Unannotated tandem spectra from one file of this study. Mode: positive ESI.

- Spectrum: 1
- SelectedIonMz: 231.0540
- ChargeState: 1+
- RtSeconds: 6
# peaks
84.9600 = 196;
174.9903 = 55;
175.0279 = 50;
187.0214 = 70;
199.0215 = 77;
203.0167 = 97;
213.0437 = 363;
217.0323 = 184;
217.0656 = 78;
231.0546 = 999

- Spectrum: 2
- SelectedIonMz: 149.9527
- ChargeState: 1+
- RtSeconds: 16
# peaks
56.9652 = 62;
84.9599 = 999;
85.9631 = 79;
102.9704 = 139;
105.9631 = 786;
113.0190 = 229;
120.9809 = 46;
122.0194 = 352;
127.0346 = 223;
136.0351 = 343

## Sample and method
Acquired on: Q Exactive
Preparation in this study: Chemical standards in a well plate, analysed on a Q Exactive in positive mode.
Run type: standard
Method: Q Exactive, positive mode
Project: MSMS-Chooser - GNPS00001
